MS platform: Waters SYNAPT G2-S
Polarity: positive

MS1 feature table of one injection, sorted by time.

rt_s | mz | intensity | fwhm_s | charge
642 | 727.540 | 4.8e2 | 38 | -
643 | 963.709 | 3.0e3 | 3 | 1
643 | 635.488 | 2.8e3 | 9 | 2
643 | 552.481 | 1.7e3 | 3 | -
643 | 171.151 | 6.6e2 | 10 | -
643 | 898.772 | 4.7e2 | 31 | -
644 | 803.529 | 1.8e3 | 9 | 1
644 | 447.404 | 1.2e3 | 4 | -
644 | 790.592 | 3.9e2 | 61 | 1
645 | 759.504 | 2.3e3 | 12 | -
645 | 914.681 | 8.6e2 | 10 | -
645 | 733.539 | 5.1e2 | 19 | -
645 | 744.540 | 5.0e2 | 17 | -
645 | 552.635 | 3.9e2 | 55 | -
647 | 455.313 | 1.5e3 | 12 | 1
647 | 227.201 | 1.5e3 | 50 | -
647 | 471.287 | 1.4e3 | 18 | -
647 | 455.349 | 1.1e3 | 6 | -
647 | 544.457 | 7.8e2 | 9 | -
647 | 787.553 | 6.7e2 | 10 | -
647 | 355.070 | 6.0e2 | 9 | -
647 | 816.649 | 5.5e2 | 13 | -
647 | 843.672 | 4.7e2 | 16 | -
647 | 550.416 | 4.6e2 | 37 | -
647 | 813.597 | 4.3e2 | 12 | -
647 | 661.540 | 4.2e2 | 36 | -
647 | 864.587 | 4.1e2 | 8 | -
647 | 825.694 | 4.0e2 | 6 | -
647 | 706.505 | 4.0e2 | 34 | -
648 | 759.498 | 2.6e3 | 7 | 1
648 | 612.556 | 1.6e3 | 6 | -
648 | 743.523 | 1.4e3 | 10 | -
648 | 613.560 | 1.1e3 | 5 | -
648 | 703.491 | 5.8e2 | 14 | -
648 | 668.617 | 4.6e2 | 23 | -
648 | 721.546 | 4.4e2 | 9 | -
649 | 610.184 | 5.0e3 | 8 | 1
649 | 719.516 | 5.9e2 | 26 | -
649 | 793.677 | 4.3e2 | 13 | -
650 | 699.501 | 1.4e3 | 8 | 1
650 | 716.478 | 1.1e3 | 9 | -
650 | 700.520 | 5.3e2 | 37 | -
650 | 792.671 | 5.0e2 | 48 | -
650 | 742.619 | 4.4e2 | 26 | -
650 | 594.457 | 4.2e2 | 10 | -
652 | 587.550 | 8.3e2 | 7 | -
652 | 743.530 | 7.9e2 | 6 | -
652 | 794.726 | 4.8e2 | 7 | -
652 | 783.725 | 4.1e2 | 65 | -
652 | 512.413 | 3.8e2 | 8 | -
653 | 717.474 | 4.3e2 | 5 | -
653 | 337.105 | 3.9e2 | 63 | -
654 | 694.546 | 6.6e3 | 9 | 1
654 | 715.475 | 2.6e3 | 9 | -
654 | 655.475 | 1.8e3 | 10 | 1
654 | 650.520 | 1.8e3 | 8 | 1
654 | 671.448 | 1.5e3 | 10 | 1
654 | 677.439 | 1.2e3 | 5 | 1
654 | 565.567 | 8.7e2 | 10 | 1
654 | 523.473 | 5.6e2 | 9 | -
654 | 908.702 | 5.5e2 | 29 | -
654 | 776.539 | 5.4e2 | 37 | -
654 | 656.510 | 5.1e2 | 6 | -
654 | 505.445 | 3.9e2 | 6 | -
655 | 884.667 | 1.4e3 | 4 | 1
655 | 610.188 | 8.9e2 | 9 | -
655 | 661.465 | 6.7e2 | 7 | -
655 | 787.586 | 6.0e2 | 24 | -
655 | 587.545 | 5.9e2 | 14 | -
655 | 603.522 | 5.9e2 | 18 | -
655 | 820.645 | 5.1e2 | 12 | -
655 | 814.603 | 5.0e2 | 5 | -
655 | 687.479 | 4.9e2 | 7 | -
655 | 588.553 | 4.3e2 | 10 | -
655 | 691.483 | 4.2e2 | 18 | -
656 | 703.455 | 1.2e3 | 6 | 1
656 | 522.473 | 7.1e2 | 6 | -
656 | 867.673 | 5.0e2 | 5 | -
657 | 606.494 | 4.5e2 | 14 | -
658 | 611.450 | 8.7e2 | 11 | 1
658 | 431.349 | 7.4e2 | 4 | -
658 | 271.060 | 5.5e2 | 28 | -
658 | 351.017 | 5.2e2 | 35 | -
658 | 703.543 | 4.5e2 | 8 | -
658 | 816.657 | 4.4e2 | 24 | -
658 | 447.325 | 4.0e2 | 12 | -
659 | 840.642 | 2.6e3 | 4 | 1
659 | 855.688 | 5.2e2 | 27 | -
659 | 649.484 | 4.0e2 | 16 | -
660 | 304.300 | 9.4e2 | 153 | -
660 | 335.167 | 5.4e2 | 9 | -
660 | 744.552 | 5.4e2 | 15 | -
660 | 777.540 | 4.3e2 | 20 | -
660 | 368.425 | 4.1e2 | 11 | -
660 | 747.594 | 4.0e2 | 9 | -
661 | 714.586 | 6.2e2 | 23 | -
663 | 664.509 | 2.9e3 | 9 | 2
663 | 964.762 | 8.4e2 | 9 | 1
663 | 782.720 | 7.2e2 | 23 | -
663 | 621.367 | 5.0e2 | 19 | -
